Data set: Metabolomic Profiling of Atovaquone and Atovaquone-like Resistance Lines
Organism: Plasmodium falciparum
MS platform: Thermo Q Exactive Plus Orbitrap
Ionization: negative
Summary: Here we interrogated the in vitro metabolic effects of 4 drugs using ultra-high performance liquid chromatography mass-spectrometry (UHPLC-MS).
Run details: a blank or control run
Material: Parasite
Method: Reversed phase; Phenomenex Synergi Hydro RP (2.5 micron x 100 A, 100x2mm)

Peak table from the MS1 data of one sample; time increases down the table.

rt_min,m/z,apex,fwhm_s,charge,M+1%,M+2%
8.06,221.103,1.1e5,2,-,-,-
8.06,147.030,1.1e5,8,-,-,-
8.07,156.991,2.4e5,123,-,-,-
8.07,117.019,6.4e4,65,-,-,-
8.09,112.986,3.9e5,125,-,-,-
8.09,199.028,9.2e4,51,-,-,-
8.09,189.035,8.5e4,54,-,-,-
8.10,194.989,1.1e5,67,-,-,-
8.10,105.044,7.0e4,68,-,-,-
8.11,141.034,9.8e4,4,-,-,-
8.12,141.000,8.8e4,10,-,-,-
8.13,186.046,2.8e5,113,-,-,-
8.13,169.087,5.9e4,68,-,-,-
8.13,268.049,5.6e4,67,-,-,-
8.15,221.103,7.8e4,3,-,-,-
8.18,197.043,7.1e4,8,-,-,-
8.18,161.936,6.2e4,7,-,-,-
8.18,147.030,5.8e4,29,-,-,-
8.19,229.069,4.0e5,68,-,-,-
8.19,143.021,3.0e5,124,-,-,-
8.19,235.119,2.0e5,68,-,-,-
8.19,147.047,1.7e5,67,-,-,-
8.19,122.033,1.4e5,5,-,-,-
8.19,116.072,6.3e4,240,-,-,-
8.20,302.963,5.3e4,65,-,-,-
8.24,158.082,1.3e5,68,-,-,-
8.24,163.061,5.3e4,35,-,-,-
8.26,122.033,1.2e5,5,-,-,-
8.29,204.121,1.1e5,41,-,-,-
8.30,196.092,2.5e5,44,-,-,-
8.30,221.103,8.9e4,5,-,-,-
8.30,141.035,8.1e4,3,-,-,-
8.30,195.099,6.8e4,41,-,-,-
8.33,185.155,5.5e4,129,-,-,-
8.35,306.077,1.3e5,58,-,-,-
8.35,141.034,1.1e5,4,-,-,-
8.37,224.127,1.7e5,40,-,-,-
8.37,227.005,6.2e4,188,-,-,-
8.38,122.033,1.3e5,6,-,-,-
8.41,141.000,1.1e5,6,-,-,-
8.41,221.103,8.1e4,24,-,-,-
8.41,215.023,6.8e4,48,-,-,-
8.42,166.994,1.4e5,43,-,-,-
8.44,141.034,9.4e4,7,-,-,-
8.45,205.072,6.3e4,65,-,-,-
8.47,141.029,7.4e4,5,-,-,-
8.52,122.033,1.3e5,10,-,-,-
8.52,161.935,6.5e4,14,-,-,-
8.53,141.033,1.0e5,7,-,-,-
8.55,251.051,1.2e5,114,-,-,-
8.55,113.024,1.1e5,11,-,-,-
8.56,131.035,1.1e5,9,-,-,-
8.57,118.927,1.2e5,71,-,-,-
8.58,248.997,5.7e4,63,-,-,-
8.59,219.087,2.4e5,90,-,-,-
8.59,159.066,1.2e5,99,-,-,-
8.59,161.936,6.6e4,12,-,-,-
8.61,141.029,7.1e4,5,-,-,-
8.65,161.045,2.0e5,4,-,-,-
8.65,122.033,1.2e5,6,-,-,-
8.65,141.034,1.1e5,8,-,-,-
8.65,99.045,8.1e4,125,-,-,-
8.66,179.011,5.3e4,6,-,-,-
8.68,122.033,1.1e5,9,-,-,-
8.69,141.055,8.1e4,21,-,-,-
8.71,141.028,9.4e4,5,-,-,-
8.72,118.927,9.0e4,12,-,-,-
8.73,140.987,7.6e4,5,-,-,-
8.77,129.976,2.2e5,9,-,-,-
8.77,119.947,1.3e5,9,-,-,-
8.77,127.977,1.1e5,7,-,-,-
8.77,181.947,9.0e4,9,-,-,-
8.78,301.981,1.2e5,9,-,-,-
8.79,174.002,1.8e5,9,-,-,-
8.79,326.193,1.5e5,7,-,-,-
8.79,245.895,1.4e5,5,-,-,-
8.79,264.004,6.2e4,9,-,-,-
8.79,221.114,6.1e4,9,-,-,-
8.80,243.899,3.8e5,5,-,-,-
8.80,225.994,2.5e5,9,-,-,-
8.80,222.952,7.6e4,6,-,-,-
8.80,115.997,6.7e4,9,-,-,-
8.80,270.021,6.1e4,9,-,-,-
8.80,205.962,6.0e4,9,-,-,-
8.80,307.998,5.6e4,7,-,-,-
8.80,162.914,5.6e4,8,-,-,-
8.80,101.981,5.5e4,9,-,-,-
8.81,183.984,7.3e4,10,-,-,-
8.81,172.023,5.3e4,10,-,-,-
8.87,166.994,1.2e5,3,-,-,-
8.90,166.994,1.5e5,7,-,-,-
8.96,141.033,8.0e4,5,-,-,-
8.96,129.019,6.8e4,17,-,-,-
8.96,205.127,6.2e4,42,-,-,-
8.98,141.000,9.6e4,2,-,-,-
9.00,115.076,1.3e5,115,-,-,-
9.01,127.040,2.0e5,13,-,-,-
9.03,173.082,5.5e4,42,-,-,-
9.03,158.126,5.3e4,40,-,-,-
9.05,122.033,1.3e5,15,-,-,-
9.06,141.028,7.3e4,10,-,-,-
9.07,246.171,7.1e4,82,-,-,-
9.09,87.009,2.6e5,44,-,-,-
9.09,141.000,9.4e4,30,-,-,-
9.09,128.950,9.4e4,124,-,-,-
9.10,141.034,1.0e5,6,-,-,-
9.17,262.166,1.7e5,43,-,-,-
9.17,197.043,1.7e5,12,-,-,-
9.18,173.045,7.9e4,23,-,-,-
9.18,140.987,7.1e4,20,-,-,-
9.19,157.123,4.1e5,523,-,-,-
9.19,171.139,2.2e5,190,-,-,-
9.19,207.025,1.6e5,94,-,-,-
9.19,166.994,1.5e5,22,-,-,-
9.19,154.087,1.5e5,82,-,-,-
9.19,169.012,1.3e5,41,-,-,-
9.19,101.934,1.3e5,44,-,-,-
9.19,141.005,7.2e4,4,-,-,-
9.19,183.027,6.9e4,38,-,-,-
9.19,147.066,6.6e4,30,-,-,-
9.19,169.017,6.0e4,112,-,-,-
9.20,100.040,2.3e5,97,-,-,-
9.20,143.032,1.6e5,68,-,-,-
9.20,141.034,9.6e4,13,-,-,-
9.20,141.055,8.1e4,15,-,-,-
9.20,201.008,6.7e4,51,-,-,-
9.23,142.996,7.0e4,43,-,-,-
9.26,122.033,1.2e5,32,-,-,-
9.31,317.101,1.4e5,8,-,-,-
9.31,160.977,6.5e4,58,-,-,-
9.32,141.055,7.5e4,18,-,-,-
9.34,141.000,8.9e4,11,-,-,-
9.40,186.150,5.8e4,60,-,-,-
9.41,141.000,8.1e4,9,-,-,-
9.41,141.028,5.7e4,8,-,-,-
9.44,176.984,7.9e4,46,-,-,-
9.45,85.029,1.5e5,93,-,-,-
9.46,99.006,3.9e5,44,-,-,-
9.46,159.122,2.3e5,55,-,-,-
9.46,157.048,2.0e5,45,-,-,-
9.46,263.012,1.5e5,66,-,-,-
9.46,155.033,1.5e5,114,-,-,-
9.47,189.008,3.9e5,119,-,-,-
9.47,121.031,1.5e5,157,-,-,-
9.47,156.001,7.2e4,122,-,-,-
9.48,105.017,1.0e5,40,-,-,-
9.48,104.021,6.3e4,40,-,-,-
9.48,146.997,5.7e4,41,-,-,-
9.49,102.020,1.2e5,126,-,-,-
9.50,141.034,9.2e4,15,-,-,-
9.50,138.988,6.1e4,41,-,-,-
9.51,141.000,8.0e4,4,-,-,-
9.68,204.124,2.3e5,9,-,-,-
9.77,161.046,9.0e4,10,-,-,-
10.04,227.054,1.1e5,9,-,-,-
10.06,329.125,1.1e5,8,1,19,-
10.07,269.103,6.1e4,8,-,-,-
10.08,374.311,9.3e4,47,-,-,-
10.16,334.141,5.8e4,38,-,-,-
10.17,390.144,8.8e4,43,-,-,-
10.20,527.338,9.2e4,38,-,-,-
10.20,336.177,7.9e4,47,-,-,-
10.21,366.178,7.8e4,38,-,-,-
10.24,373.174,8.3e4,44,-,-,-
10.29,282.169,2.2e5,47,-,-,-
10.29,451.352,1.6e5,35,-,-,-
10.29,340.211,1.3e5,45,-,-,-
10.29,268.189,9.4e4,39,-,-,-
10.30,429.370,1.9e5,31,-,-,-
10.30,260.187,5.5e4,47,-,-,-
10.31,533.355,7.1e4,34,-,-,-
10.32,306.229,2.3e5,39,-,-,-
10.32,330.160,6.3e4,47,-,-,-
10.35,274.203,3.5e5,40,-,-,-
10.35,378.188,3.4e5,44,1,18,-
10.35,298.164,1.4e5,45,-,-,-
10.35,272.140,5.5e4,39,-,-,-
10.36,275.203,1.2e5,39,-,-,-
10.36,390.287,7.0e4,39,1,24,-
10.36,358.155,6.2e4,50,-,-,-
10.38,344.176,6.4e4,44,-,-,-
10.39,133.051,1.2e5,14,-,-,-
10.39,277.202,8.0e4,38,-,-,-
10.40,311.173,6.2e4,39,-,-,-
10.42,454.174,1.3e5,48,-,-,-
10.42,191.073,7.8e4,66,-,-,-
10.42,364.172,7.0e4,45,-,-,-
10.42,215.179,6.3e4,40,-,-,-
10.42,203.946,5.6e4,67,-,-,-
10.51,158.941,6.1e4,69,-,-,-
10.55,244.192,5.6e4,18,-,-,-
10.57,147.066,6.3e4,35,-,-,-
10.58,141.055,6.8e4,44,-,-,-
10.60,171.066,1.1e5,16,-,-,-
10.61,183.114,5.3e4,22,-,-,-
10.62,255.010,9.4e4,6,-,-,-
10.62,216.161,8.4e4,20,-,-,-
10.63,161.936,1.2e5,86,1,14,-
10.64,211.059,6.6e4,9,-,-,-
10.65,201.077,5.8e4,10,-,-,-
